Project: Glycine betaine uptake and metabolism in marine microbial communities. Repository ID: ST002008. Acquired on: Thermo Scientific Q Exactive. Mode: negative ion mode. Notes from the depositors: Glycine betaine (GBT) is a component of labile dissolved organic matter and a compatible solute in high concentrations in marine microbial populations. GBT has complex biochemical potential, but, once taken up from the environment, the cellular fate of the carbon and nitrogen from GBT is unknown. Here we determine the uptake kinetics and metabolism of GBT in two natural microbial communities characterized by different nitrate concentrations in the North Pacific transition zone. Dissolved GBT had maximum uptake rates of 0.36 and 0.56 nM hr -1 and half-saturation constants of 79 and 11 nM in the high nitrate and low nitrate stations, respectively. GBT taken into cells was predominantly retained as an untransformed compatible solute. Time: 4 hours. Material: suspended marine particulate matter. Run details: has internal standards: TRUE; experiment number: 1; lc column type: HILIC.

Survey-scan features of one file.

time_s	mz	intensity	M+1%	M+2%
1280	337.9066	1.7e5	-	-
1280	394.8515	1.5e5	-	-
1281	321.9011	1.3e5	-	-
1281	328.8793	1.2e5	-	-
1281	89.0232	1.1e5	-	-
1281	490.8281	1.1e5	-	-
1284	280.8981	1.3e5	-	-
1284	172.9762	1.2e5	-	-
1286	418.8666	1.7e5	-	-
1286	214.0802	1.6e5	-	-
1286	406.8589	1.3e5	-	-
1287	333.8802	2.1e5	-	-
1288	60.9784	2.4e5	-	-
1288	353.8765	1.9e5	-	-
1288	61.0044	2.7e5	-	-
1288	250.9206	1.3e5	-	-
1289	356.8854	4.2e5	-	-
1289	61.0272	3.0e5	-	-
1289	61.0361	2.5e5	-	-
1289	389.8714	1.8e5	-	-
1290	451.8525	1.2e5	-	-
1292	172.0622	6.8e5	-	-
1292	96.0556	6.7e5	-	-
1292	185.0464	5.8e5	-	-
1292	216.0889	5.4e5	-	-
1292	186.0780	5.3e5	-	-
1292	141.0660	5.2e5	-	-
1292	142.0402	4.9e5	-	-
1292	146.0714	4.8e5	-	-
1292	204.0888	4.8e5	-	-
1292	184.0622	4.5e5	-	-
1292	228.0890	4.2e5	-	-
1292	149.0540	3.9e5	-	-
1292	134.0714	3.9e5	-	-
1292	161.0824	2.8e5	-	-
1292	156.0558	2.7e5	-	-
1293	115.0291	5.3e5	-	-
1293	103.9191	3.4e5	-	-
